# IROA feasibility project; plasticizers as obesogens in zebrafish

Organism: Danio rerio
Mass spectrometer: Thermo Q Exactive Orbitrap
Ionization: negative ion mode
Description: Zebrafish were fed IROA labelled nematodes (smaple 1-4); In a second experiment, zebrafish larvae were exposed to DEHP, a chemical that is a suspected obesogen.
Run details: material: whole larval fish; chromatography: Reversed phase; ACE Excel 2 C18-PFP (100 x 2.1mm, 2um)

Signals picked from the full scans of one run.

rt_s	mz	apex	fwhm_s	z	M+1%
41	200.017	1.9e4	1	-	-
41	231.955	1.9e4	3	-	-
41	140.986	1.4e5	2	-	-
41	283.071	1.4e5	2	-	-
41	310.901	1.2e5	2	1	16
41	222.916	1.1e5	1	-	-
41	222.061	1.1e5	2	-	-
41	216.909	8.1e4	2	-	-
41	370.867	6.8e4	2	1	17
41	258.924	6.5e4	2	-	-
41	224.911	5.7e4	2	-	-
41	268.903	4.9e4	1	-	-
41	189.005	3.9e4	2	-	-
41	234.870	3.8e4	1	-	-
41	292.891	3.5e4	3	-	-
41	202.012	3.3e4	1	-	-
41	224.921	3.2e4	2	-	-
41	146.010	3.0e4	2	-	-
41	324.864	3.0e4	1	-	-
41	118.931	2.9e4	1	-	-
41	293.063	2.9e4	1	-	-
41	371.000	2.9e4	2	-	-
41	252.039	2.7e4	2	-	-
41	218.049	2.3e4	1	-	-
41	386.864	2.2e4	1	-	-
41	273.971	2.2e4	1	-	-
41	136.953	2.1e4	2	-	-
41	214.883	1.4e5	1	-	-
41	174.947	1.3e5	2	-	-
41	274.889	1.3e5	1	-	-
41	140.012	1.3e5	2	-	-
41	266.907	1.1e5	1	-	-
41	136.962	1.0e5	2	-	-
41	198.917	9.8e4	2	-	-
41	156.916	8.9e4	2	-	-
41	142.975	8.4e4	2	-	-
41	74.961	7.6e4	2	-	-
41	328.907	7.4e4	1	-	-
41	98.974	5.7e4	3	-	-
41	336.889	5.1e4	1	-	-
